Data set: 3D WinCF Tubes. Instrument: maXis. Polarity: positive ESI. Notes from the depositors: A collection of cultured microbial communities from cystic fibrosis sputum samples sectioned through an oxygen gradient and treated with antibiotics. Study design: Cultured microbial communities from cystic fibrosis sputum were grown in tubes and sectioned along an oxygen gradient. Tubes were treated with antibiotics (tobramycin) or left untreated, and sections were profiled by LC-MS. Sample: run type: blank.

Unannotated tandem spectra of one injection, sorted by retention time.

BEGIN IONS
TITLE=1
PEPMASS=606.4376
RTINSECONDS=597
149.0934 102
189.1281 99
190.1219 293
207.1428 99
217.1239 295
219.1330 109
234.1501 100
235.1331 325
258.1479 659
259.1510 226
276.1595 999
277.1613 223
279.1328 138
294.1740 177
304.1591 109
322.1654 575
323.1708 110
336.1820 508
337.1815 103
364.1716 201
382.1821 148
434.2942 685
435.2940 177
436.2931 109
448.3076 97
494.3136 195
495.3095 127
606.4354 997
END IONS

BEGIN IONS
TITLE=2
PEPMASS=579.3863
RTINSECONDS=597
113.0700 42
118.0819 86
118.1006 62
133.0869 55
153.0523 49
162.1905 45
207.1373 47
210.8877 46
222.1113 45
234.1449 47
250.1409 45
269.1479 48
391.2749 47
392.1741 45
393.1922 50
410.2052 48
415.3301 54
435.1977 49
465.2427 148
466.2427 124
467.2614 161
521.3112 43
522.3216 56
535.3999 77
576.4257 48
576.4607 47
577.3743 427
579.3863 999
END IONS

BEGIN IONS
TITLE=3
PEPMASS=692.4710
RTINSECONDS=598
98.0558 75
184.0726 192
200.0916 61
211.0560 107
228.0856 60
256.1499 110
267.1135 64
284.1464 65
362.1679 80
450.2791 58
451.2787 72
476.3316 64
498.3405 139
499.3456 135
520.3232 92
547.4252 70
551.5056 60
552.4946 83
580.3428 56
610.4692 161
611.4720 138
632.4510 470
633.4543 269
634.4679 104
635.4500 57
689.5122 127
690.4620 59
692.4707 999
END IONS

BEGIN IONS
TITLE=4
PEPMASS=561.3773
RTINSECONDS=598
101.0670 179
109.1072 114
152.0799 138
155.1076 93
163.1463 95
170.0504 150
179.0701 177
183.0970 95
200.1254 131
221.1081 114
225.0758 103
231.1855 95
237.1118 377
238.1096 95
239.1199 102
248.1283 102
303.1658 102
392.2901 129
433.2424 96
447.3316 109
449.2637 177
449.3814 109
451.2812 96
498.0375 112
521.3224 136
558.4307 121
559.3867 148
561.3757 999
END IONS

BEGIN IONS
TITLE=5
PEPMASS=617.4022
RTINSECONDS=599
121.0722 56
149.1281 47
161.0961 54
207.0915 60
213.1568 74
218.0898 53
219.0978 50
279.0800 47
280.0859 66
281.1006 79
287.0124 46
291.2646 51
319.2142 53
335.2105 60
391.2730 54
393.1464 75
394.1605 53
394.1920 60
486.3555 67
505.2747 291
506.2833 117
506.3541 74
507.2860 67
508.3152 49
615.4817 173
615.5658 80
615.6021 49
617.4042 999
END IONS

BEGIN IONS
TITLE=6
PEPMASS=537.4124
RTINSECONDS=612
130.1587 91
138.0911 74
197.1124 73
235.1437 75
255.1529 203
264.2690 84
265.2747 96
268.2617 71
277.2500 75
281.2928 64
281.8498 96
282.2737 163
283.2747 93
284.2979 67
299.3106 81
311.2980 71
318.7998 64
319.2605 73
370.2443 81
375.6647 116
391.2928 68
406.2412 71
418.3171 99
479.1494 68
535.2252 78
535.3448 77
535.3954 71
537.4149 999
END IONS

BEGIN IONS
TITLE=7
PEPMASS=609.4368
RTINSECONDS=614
86.0866 175
153.1655 148
179.0685 150
187.0725 135
202.1299 135
205.0864 312
207.0662 137
222.1362 137
233.0777 266
251.0926 757
251.1512 143
252.0923 158
265.2683 192
269.0985 344
275.1292 135
276.1609 270
281.1595 209
304.1589 177
322.1633 539
323.1726 143
324.1689 141
378.2235 135
389.2274 139
435.2822 209
542.3771 137
547.4141 152
606.4073 999
607.4098 432
END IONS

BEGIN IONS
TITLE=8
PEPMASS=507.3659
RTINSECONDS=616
115.0698 105
171.1356 129
173.0810 121
180.0993 146
184.8873 107
197.1276 107
211.0549 139
227.2000 182
233.2027 93
240.1721 111
245.8645 121
277.2067 111
281.1029 97
283.1024 105
343.1138 93
352.2864 109
393.2299 123
395.2397 281
395.2712 210
396.2942 121
406.7939 103
426.2000 89
451.2920 95
467.3438 87
474.3962 87
504.2805 91
505.3512 443
507.3627 999
END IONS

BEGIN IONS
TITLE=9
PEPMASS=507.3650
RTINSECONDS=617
99.0795 122
119.0920 85
169.0485 105
170.0528 106
171.1340 112
204.1383 73
215.1434 85
236.1290 109
239.1412 84
240.0612 63
252.9623 63
256.0956 76
270.0680 62
272.0414 57
281.0979 68
283.9859 81
298.3565 84
303.2347 76
393.2245 165
395.2377 252
396.2443 87
446.9655 76
466.3343 65
492.2956 70
492.4588 82
505.2830 106
505.3499 131
507.3646 999
END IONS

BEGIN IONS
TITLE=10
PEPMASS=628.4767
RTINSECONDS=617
149.0555 136
156.1888 125
179.0696 130
193.0508 294
195.0593 132
197.0752 127
207.0621 274
221.0470 211
221.1444 158
225.0759 999
226.0936 127
239.0510 277
240.1413 121
252.0833 138
269.2226 121
275.0859 136
277.2198 162
279.1727 121
281.1387 224
299.1473 127
337.1966 127
348.2769 140
357.0754 121
370.1291 136
395.2224 127
411.2682 130
432.2355 213
601.3967 130
END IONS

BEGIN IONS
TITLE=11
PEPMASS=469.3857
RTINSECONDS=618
123.0795 117
138.9097 124
175.0058 86
176.0699 151
206.1997 126
212.1623 115
216.1301 109
225.0726 86
269.0009 65
283.1892 117
301.1855 77
323.3577 90
339.0937 124
348.2509 124
362.2325 80
373.1372 98
427.0046 77
428.2378 111
432.6588 88
449.3473 61
466.4760 92
467.4425 107
469.3841 999
END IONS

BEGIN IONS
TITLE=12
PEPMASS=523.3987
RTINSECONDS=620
97.0653 270
97.0952 250
119.0785 290
151.0809 238
151.1466 246
155.0079 246
161.0569 547
163.1109 305
179.0675 579
189.0506 860
190.0577 301
190.1252 436
191.1063 357
200.2538 258
207.0634 396
215.8488 254
225.0747 583
226.0765 262
250.1438 999
252.1653 246
263.1634 238
280.2588 281
296.1503 254
297.1480 242
298.1563 250
382.3274 389
409.2721 365
521.3911 341
END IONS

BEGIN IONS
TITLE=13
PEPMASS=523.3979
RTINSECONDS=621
91.0453 342
106.0645 342
125.1277 363
133.0628 427
141.0898 331
142.1639 347
149.0973 566
155.0750 353
158.1098 369
162.0711 385
179.0671 636
197.2277 497
207.0620 646
207.1728 481
208.1306 395
208.1736 481
209.1304 363
225.0748 999
232.1359 438
235.1734 502
250.1428 807
278.1409 833
315.1492 331
354.2819 385
409.2772 342
519.9059 401
520.4000 331
521.3828 513
END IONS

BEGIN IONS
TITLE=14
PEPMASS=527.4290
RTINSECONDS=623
97.0950 34
107.0825 67
111.1146 46
121.0961 39
136.0615 47
147.1199 34
189.1578 46
207.0741 60
231.1611 34
241.1588 55
245.1543 48
265.1869 54
269.1312 50
275.2277 34
306.1841 38
308.3235 34
321.1524 36
327.2008 57
331.2621 38
334.0865 39
339.2437 39
341.1466 36
367.2930 37
389.7445 41
489.5912 37
493.3060 36
525.4127 107
527.4286 999
END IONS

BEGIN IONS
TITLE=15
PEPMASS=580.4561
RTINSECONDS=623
108.0536 138
133.0592 243
151.0712 134
161.0601 136
163.1117 185
169.1183 143
179.0688 222
189.0560 136
191.1286 256
192.1385 200
207.0653 460
216.0970 245
218.1215 143
225.0746 829
236.1292 224
246.1102 222
264.1218 999
265.1276 222
281.1379 202
310.3232 132
337.2111 147
382.2696 168
469.2489 134
497.2802 690
497.3717 151
498.2772 277
539.3179 313
540.3292 270
END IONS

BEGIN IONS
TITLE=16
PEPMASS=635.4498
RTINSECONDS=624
117.0875 78
119.0878 79
124.0830 108
166.0947 70
173.1532 129
223.0585 73
231.1970 71
236.1568 70
242.0733 71
260.1198 81
264.2681 166
264.3302 70
352.7768 70
391.1789 68
411.1998 87
438.3134 73
459.3260 85
487.1189 71
499.2762 78
504.2639 74
505.3172 136
521.3148 215
522.3162 127
523.3315 97
524.3456 120
632.6099 90
633.4401 454
635.4494 999
END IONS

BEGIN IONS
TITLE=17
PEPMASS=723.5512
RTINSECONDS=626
171.1149 160
184.0724 999
204.1272 156
226.9480 165
256.1409 192
262.1403 194
274.1442 305
279.0833 282
302.1367 201
311.1067 160
320.1488 619
321.1508 163
322.1523 174
336.1433 375
344.3229 163
376.2223 174
394.2275 176
475.6964 176
499.3338 158
519.3658 276
520.3771 165
578.5253 201
605.5497 260
607.5504 192
627.5287 181
628.5390 183
721.4900 411
723.5550 165
END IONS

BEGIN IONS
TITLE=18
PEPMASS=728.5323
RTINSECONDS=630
120.9672 84
127.8467 54
135.1103 60
184.0708 325
190.0943 72
207.1004 160
233.0799 91
235.0947 272
244.1379 54
251.0909 130
261.0738 190
279.0871 999
280.0894 143
286.2889 60
297.0962 619
298.0978 171
336.1421 76
337.2787 130
339.2903 90
345.2235 65
409.2216 71
410.2301 74
519.3638 88
520.3846 58
561.3392 139
589.5555 54
669.4271 74
673.4641 91
END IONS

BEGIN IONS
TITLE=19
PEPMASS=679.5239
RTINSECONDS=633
101.0682 231
174.1287 137
228.1398 246
233.0328 139
256.1342 173
274.1045 137
279.1367 603
307.2004 181
335.2868 152
336.2119 148
345.1763 148
346.1842 144
353.2074 580
391.2609 999
392.2627 724
438.3564 144
465.3321 564
467.3321 254
483.3458 144
484.3329 219
521.3971 139
567.4001 162
595.4660 158
614.4380 352
615.4305 146
663.4539 175
677.4412 256
679.5263 181
END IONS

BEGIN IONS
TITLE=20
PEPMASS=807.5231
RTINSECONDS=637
87.0400 129
124.1053 94
146.9812 350
155.1277 97
184.0721 642
293.1086 89
297.0970 94
311.1135 295
321.1691 105
360.1469 112
368.1784 108
374.1579 146
481.2670 90
507.2992 104
565.4169 89
605.5589 90
625.5239 162
712.6277 111
745.4785 116
746.4743 107
746.5151 100
747.5008 133
748.4842 182
749.5079 168
751.5172 102
804.5328 117
805.5120 999
807.5227 950
END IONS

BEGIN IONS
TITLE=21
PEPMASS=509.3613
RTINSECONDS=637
87.0382 128
104.0072 128
109.0792 128
133.0985 142
135.1221 128
137.0537 142
181.0507 121
182.0846 110
189.0107 112
208.8835 163
211.1334 165
219.1747 149
226.2168 156
238.1560 135
244.0202 108
247.1260 131
255.2349 110
283.2569 119
357.1928 140
376.3898 121
381.3257 131
384.3021 108
397.2441 147
398.2523 151
426.1846 119
429.9765 117
473.3544 112
509.3603 999
END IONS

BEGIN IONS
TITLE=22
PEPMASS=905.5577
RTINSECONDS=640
89.0610 148
101.0658 143
206.0885 143
225.8667 143
286.9921 160
327.1471 174
350.1269 194
355.0743 242
367.1382 148
373.0760 174
407.1789 150
418.1954 194
423.2025 152
436.2028 145
462.2471 143
483.2827 157
518.2360 160
563.3709 160
605.4841 218
615.4738 152
620.4448 148
714.4528 140
762.5080 155
845.5244 143
901.5952 259
902.5975 491
903.5990 500
905.5568 999
END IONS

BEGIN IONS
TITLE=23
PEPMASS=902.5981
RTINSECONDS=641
126.0972 117
157.1170 120
293.1743 270
303.1139 130
321.1265 136
331.1158 113
348.1585 122
349.1279 377
351.1494 136
359.2050 126
367.1402 206
373.2106 124
375.1909 124
393.1509 124
405.2022 120
423.2003 286
424.1878 117
479.2648 216
536.3248 124
605.4747 144
664.4233 115
800.6318 134
839.5770 126
893.5514 115
898.7284 169
899.6008 558
900.5924 511
902.5994 999
END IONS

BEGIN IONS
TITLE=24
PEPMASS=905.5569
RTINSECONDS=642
115.0763 112
147.0622 111
164.0005 79
233.0997 84
349.1310 217
355.0653 91
372.1706 84
416.2177 85
418.1829 173
423.2002 149
424.1961 123
429.0934 101
436.1892 98
450.1824 85
488.2732 81
505.2455 82
561.3207 89
587.3581 81
604.5212 81
631.4808 98
738.5303 143
824.5845 129
842.5796 92
875.6202 87
901.5955 247
902.5938 598
903.6027 523
905.5630 999
END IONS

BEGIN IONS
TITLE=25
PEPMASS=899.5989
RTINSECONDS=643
242.2593 243
285.1062 182
289.1887 188
331.1244 188
349.1299 399
367.1458 466
378.1974 182
386.1469 220
406.1864 820
406.4735 188
407.1866 262
423.2033 562
424.1949 188
446.2728 204
462.2513 249
479.2625 606
536.3186 297
539.2996 332
620.2966 223
633.5155 185
675.6505 195
711.2794 198
839.5881 498
840.5862 217
841.5803 252
842.5787 249
897.7462 220
899.5970 999
END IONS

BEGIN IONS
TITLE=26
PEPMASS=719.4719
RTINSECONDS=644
110.0694 134
124.0917 84
184.0732 233
203.0803 70
221.0786 197
239.0909 156
240.0973 92
247.2379 79
249.0654 71
265.0710 114
267.0863 372
269.0898 73
285.0968 284
335.2175 99
341.1595 113
577.5222 233
604.3741 72
605.5516 130
606.5457 89
607.3484 96
608.3506 78
658.4671 153
659.4381 82
661.4565 134
662.4645 83
717.4417 94
717.5024 154
719.4706 999
END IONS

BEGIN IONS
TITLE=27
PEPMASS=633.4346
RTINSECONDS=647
101.0681 83
144.0764 87
147.0985 94
169.0462 84
176.0649 94
207.0973 79
213.0728 77
223.0674 102
235.1670 87
239.0511 81
240.0617 77
240.1016 80
247.7793 121
264.2637 88
289.1551 91
297.1338 80
307.1489 88
319.2464 77
353.1242 76
409.1891 74
509.1898 96
518.3316 90
521.3134 247
522.3153 147
523.3093 125
573.4143 77
631.5522 96
633.4350 999
END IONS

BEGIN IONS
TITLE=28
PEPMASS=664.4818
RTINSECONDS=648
185.1254 50
216.1363 50
227.2023 43
228.1942 45
262.1449 60
264.2710 110
278.1332 66
279.0885 100
280.1524 44
297.0906 55
322.3332 48
324.1490 47
336.1779 67
398.2109 59
438.2533 60
439.2569 78
442.4725 48
446.3320 60
492.3412 74
493.3541 61
510.3399 94
550.3748 192
551.3672 50
552.3522 244
553.3595 63
661.6572 51
662.4951 999
664.4798 476
END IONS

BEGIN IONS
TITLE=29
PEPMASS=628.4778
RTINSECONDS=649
114.1336 97
137.0582 86
149.0573 780
150.0666 165
151.0789 83
157.1244 82
175.0390 83
177.0535 481
193.0540 113
195.0657 188
211.0595 115
221.0436 557
223.0591 170
225.1474 91
239.0552 999
240.0573 179
241.0692 287
251.1245 86
257.0617 227
295.1169 257
296.1237 82
313.1328 218
315.1415 94
330.1672 83
339.1819 82
369.1860 141
371.2125 141
625.4660 83
END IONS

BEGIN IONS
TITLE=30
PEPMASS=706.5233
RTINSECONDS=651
111.1105 89
111.1273 105
184.0706 141
227.1980 91
262.1482 111
306.1362 148
306.2121 104
334.1376 95
352.1413 105
372.2586 87
399.2478 85
436.2657 124
464.2749 161
482.2730 148
496.3397 95
510.5493 87
548.3917 137
590.3930 99
594.3981 520
595.4068 183
596.3983 125
605.5455 124
606.5634 96
635.4501 92
702.5081 185
703.5118 430
704.5394 99
706.5263 999
END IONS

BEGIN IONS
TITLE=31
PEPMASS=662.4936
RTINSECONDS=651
87.0409 194
183.0727 178
206.1113 190
228.2029 209
242.0643 169
242.1141 187
262.1530 172
264.2791 225
269.8167 184
290.2171 190
292.3102 169
298.1301 321
321.1348 181
334.1991 203
431.2668 190
441.2602 187
467.0818 203
495.2805 203
505.3569 228
525.5289 200
548.3568 256
550.3624 293
552.3496 649
575.5140 181
619.4896 203
660.4811 406
660.6420 462
662.4955 999
END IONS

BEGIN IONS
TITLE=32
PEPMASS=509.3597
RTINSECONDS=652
85.0988 90
109.0976 57
144.0857 75
149.1304 95
176.0620 83
191.1590 61
228.1277 71
246.9973 61
275.1552 64
285.1107 238
286.1238 81
287.1200 63
291.7225 96
308.7461 77
318.7872 93
318.9938 65
350.9828 83
375.7490 67
383.2536 85
393.1229 61
397.0146 85
397.2346 579
398.2372 102
468.3498 88
469.3139 82
492.4103 60
507.3380 63
509.3603 999
END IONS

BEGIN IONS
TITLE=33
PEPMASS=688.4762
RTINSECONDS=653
117.0830 225
134.0816 218
165.0870 225
177.1190 257
228.2088 206
232.1232 229
234.1538 253
239.0643 214
241.0632 237
251.1010 210
267.1068 206
297.2006 206
353.0863 249
353.1834 222
371.2658 373
424.9451 233
446.2126 225
472.0912 214
561.3155 241
574.3127 237
576.3417 424
586.6544 225
619.5195 575
685.4475 229
686.4366 416
686.5234 478
686.6926 218
688.4761 999
END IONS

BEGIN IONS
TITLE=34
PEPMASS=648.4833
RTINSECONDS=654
190.1214 347
196.0907 123
200.8627 119
226.1225 110
245.1150 176
249.1419 134
259.1714 116
276.1641 142
279.0811 203
279.1861 134
286.1451 228
287.1466 119
304.1556 354
322.1656 230
332.2271 285
350.1613 126
378.2260 999
379.2325 207
389.2896 112
406.2198 345
407.2290 192
408.2264 121
434.2961 125
490.3515 269
518.3450 116
645.5055 155
646.6227 178
648.4805 264
END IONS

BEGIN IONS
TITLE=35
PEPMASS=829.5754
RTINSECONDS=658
101.0703 254
118.0830 144
124.0859 217
166.1048 144
179.0711 146
184.0720 823
210.0800 142
228.0828 137
264.2639 186
270.1433 142
290.1807 201
334.1632 197
354.2213 144
364.1748 170
400.2255 150
449.2283 161
512.3674 175
518.2858 146
552.4921 148
666.5304 188
695.4533 150
752.5656 188
768.5290 164
770.5588 172
773.5266 148
774.5332 139
824.3602 179
829.5687 999
END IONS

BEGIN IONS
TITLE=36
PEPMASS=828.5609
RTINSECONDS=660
184.0748 123
279.0873 54
284.1649 59
295.1161 57
296.1192 48
297.0989 44
308.1112 41
329.1544 38
334.1651 393
335.1685 76
337.1219 41
337.3980 38
352.1741 82
374.1600 51
375.1602 44
392.1752 67
393.1817 82
449.2380 53
464.3036 84
512.3538 42
766.5643 42
768.5388 82
769.5358 38
770.5509 60
771.5461 55
825.6525 45
826.6160 43
828.5580 999
END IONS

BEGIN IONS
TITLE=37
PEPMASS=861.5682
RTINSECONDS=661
149.1088 135
152.1168 147
173.1519 135
175.1272 162
197.9801 154
207.0602 145
235.1103 145
251.0883 188
272.1993 133
293.1779 135
313.8249 166
333.0934 135
351.1087 232
353.1173 179
378.2275 130
489.2975 130
520.3068 150
539.3677 135
635.3686 128
675.5201 128
689.4162 186
690.4302 179
733.5048 176
800.5537 212
857.5821 157
858.6057 360
859.6099 217
861.5667 999
END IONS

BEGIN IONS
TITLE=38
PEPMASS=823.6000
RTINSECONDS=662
195.0011 134
259.0960 145
265.1084 144
277.1075 170
295.1220 121
302.1722 123
306.1711 196
323.1098 143
332.1504 130
334.1651 999
335.1719 163
350.1609 242
352.1757 415
353.1790 115
374.1592 926
375.1631 195
392.1716 515
393.1754 239
430.2251 113
448.2311 440
449.2378 303
464.2971 153
504.3011 230
522.3894 131
636.4556 125
819.5243 259
820.5390 204
821.5347 264
END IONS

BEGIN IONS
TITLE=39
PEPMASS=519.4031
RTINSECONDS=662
85.0970 108
109.0997 112
124.0851 84
143.0853 88
151.0960 102
165.1225 65
195.1011 88
215.1319 59
237.1427 94
238.1524 75
258.2188 59
264.2750 76
315.2382 110
324.2951 80
343.2575 84
346.2175 76
355.2974 88
404.4280 62
411.2685 91
428.0982 78
435.1891 99
477.3557 105
485.3564 73
501.4144 80
516.5333 88
517.3105 88
517.4015 64
519.4022 999
END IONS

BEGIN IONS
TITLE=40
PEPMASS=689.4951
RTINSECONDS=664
117.0917 135
141.0854 150
175.1427 135
183.2072 138
205.1906 127
223.0638 122
224.0568 133
224.0685 129
227.0243 142
251.0943 122
254.0766 148
269.1021 142
278.1057 131
291.2271 174
297.0793 140
300.0621 215
314.1990 140
327.2155 140
355.0659 331
356.0648 148
359.0255 213
419.4518 129
466.2401 129
575.3873 161
619.5233 129
620.5331 155
687.4781 200
689.4937 999
END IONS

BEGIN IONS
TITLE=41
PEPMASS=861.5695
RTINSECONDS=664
131.0377 140
139.0856 152
166.2022 121
184.0665 130
191.0903 140
241.1003 123
246.0860 138
261.1144 140
267.0841 121
277.1538 123
305.1903 138
306.1209 125
307.2566 142
334.1115 133
343.1875 128
426.1755 123
448.1921 140
479.3665 123
519.4857 130
589.4843 128
649.3987 125
659.4315 150
800.5526 125
801.5360 220
857.8354 145
858.5828 236
859.5978 244
861.5679 999
END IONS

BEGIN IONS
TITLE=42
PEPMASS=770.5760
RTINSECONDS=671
121.1011 162
144.1109 195
146.9801 186
164.0073 267
184.0755 490
215.0674 140
217.0810 149
223.1113 149
235.0882 136
245.0825 193
251.0891 607
261.0765 162
263.0930 134
269.0981 219
279.0875 186
289.0677 184
307.0803 999
309.0823 190
325.0926 532
381.1525 270
382.1664 140
391.2827 177
422.2444 180
437.2039 138
627.5363 210
628.5330 188
629.5410 142
768.5670 202
END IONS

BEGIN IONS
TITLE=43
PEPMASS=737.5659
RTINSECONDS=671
184.0728 151
233.0822 79
234.1496 92
239.0896 113
244.1292 98
251.0897 539
258.1491 251
260.1276 70
262.1446 108
269.1034 174
279.0883 77
288.1263 83
290.1407 118
302.1406 107
304.1565 106
306.1329 274
307.1335 106
308.1491 999
309.1521 215
326.1584 109
330.1325 72
348.1442 359
349.1522 73
404.2051 92
733.4857 92
734.4919 96
735.4403 72
735.5015 214
END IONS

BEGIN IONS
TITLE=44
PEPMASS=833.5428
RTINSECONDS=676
97.0993 94
100.0717 78
110.0685 147
111.0857 78
124.0861 82
132.1075 84
184.0712 159
221.0891 82
257.0932 78
259.1001 129
269.1073 119
277.1101 309
295.1175 385
334.1619 181
337.1310 88
338.1330 89
346.1587 110
355.1397 132
403.2231 135
770.5594 133
771.5497 88
773.5112 146
774.5249 118
797.5070 95
829.6850 89
830.5810 999
831.5821 781
833.5395 788
END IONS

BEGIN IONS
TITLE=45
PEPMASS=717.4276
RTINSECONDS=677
97.0970 105
119.0834 117
137.0954 95
151.1092 230
175.1480 126
184.0710 209
194.1627 112
203.1512 95
223.1622 138
228.1549 102
253.0637 95
265.2907 93
317.2567 100
328.1547 124
350.2274 93
441.2235 104
464.3065 95
497.2784 999
498.2858 176
577.5214 262
578.5288 181
647.4505 243
649.4494 150
650.4715 91
675.7690 95
715.0269 110
715.5334 97
717.4185 164
END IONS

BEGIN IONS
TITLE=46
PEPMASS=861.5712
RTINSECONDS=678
133.0754 135
136.0881 152
144.1157 149
158.1201 147
198.0022 170
226.9435 152
251.0911 122
259.1043 158
261.1851 152
264.9509 140
269.0076 140
324.1484 133
421.2287 126
517.5394 129
690.4823 124
691.5064 129
737.5310 117
737.7739 135
748.5072 129
796.5757 122
797.5279 207
798.5758 129
803.5421 142
826.5420 135
858.5483 117
859.5380 342
859.6277 278
861.5668 999
END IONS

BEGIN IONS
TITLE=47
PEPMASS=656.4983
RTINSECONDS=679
151.0736 51
163.0757 30
179.0692 137
180.0739 32
197.0801 134
198.0866 60
203.0660 30
207.0662 128
214.1561 35
225.0752 999
226.0794 165
243.0920 40
252.1986 30
264.1261 44
267.0868 46
297.2025 32
352.1529 30
355.2068 53
356.2156 72
416.2512 33
419.2112 32
477.3182 51
478.3167 47
544.3575 96
545.3594 49
546.3611 35
549.3393 41
601.4379 42
END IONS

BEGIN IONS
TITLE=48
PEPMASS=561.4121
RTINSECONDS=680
86.1031 173
123.0775 135
158.0177 85
162.0513 83
163.0676 112
169.0410 187
189.0925 92
209.0327 112
226.9585 92
255.2282 127
299.3018 108
310.3114 94
319.1503 87
335.1159 92
337.1568 173
354.9679 112
387.2297 85
412.3538 104
414.2693 87
449.2866 383
450.2966 102
489.2048 96
515.3306 94
553.7734 94
559.3851 96
559.4242 87
559.5164 639
561.4127 999
END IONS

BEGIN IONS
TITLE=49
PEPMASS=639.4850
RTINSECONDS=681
84.0842 85
135.0410 85
148.0111 90
149.0626 123
151.0742 268
158.9637 91
165.0510 67
179.0685 253
184.8874 72
197.0797 294
198.0862 80
204.1271 68
207.0663 136
207.0972 88
211.0587 468
225.0749 999
229.0707 145
235.0615 145
250.2554 78
253.0743 137
254.0418 74
283.1561 78
309.1342 68
311.3119 74
337.2008 73
525.2968 69
570.4567 72
637.4402 173
END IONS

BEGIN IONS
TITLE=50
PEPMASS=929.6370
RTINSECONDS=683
112.0894 164
124.0874 201
184.0750 131
209.1381 169
215.1382 159
216.9234 119
233.1699 124
289.1656 151
309.8691 117
344.1796 117
348.1554 121
363.1079 129
366.9019 124
379.1292 179
391.1930 136
417.2491 131
451.2467 119
470.2803 161
493.2192 117
544.3239 129
582.3549 179
661.4615 117
761.6247 129
791.5362 117
800.4982 121
869.6109 156
926.7059 146
929.6381 999
END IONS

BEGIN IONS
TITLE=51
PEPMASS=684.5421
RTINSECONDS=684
147.0624 211
149.0398 119
179.0707 127
207.0272 151
207.0637 220
208.0683 125
216.9203 118
221.0843 235
223.0606 105
225.0427 214
225.0751 999
239.0963 192
241.0900 170
243.0887 170
264.1255 104
289.1890 92
299.0605 201
341.0216 308
355.0711 314
356.0681 234
357.0689 111
359.0298 540
361.0244 145
418.9967 114
429.0906 247
430.0883 128
431.0925 189
647.9062 95
END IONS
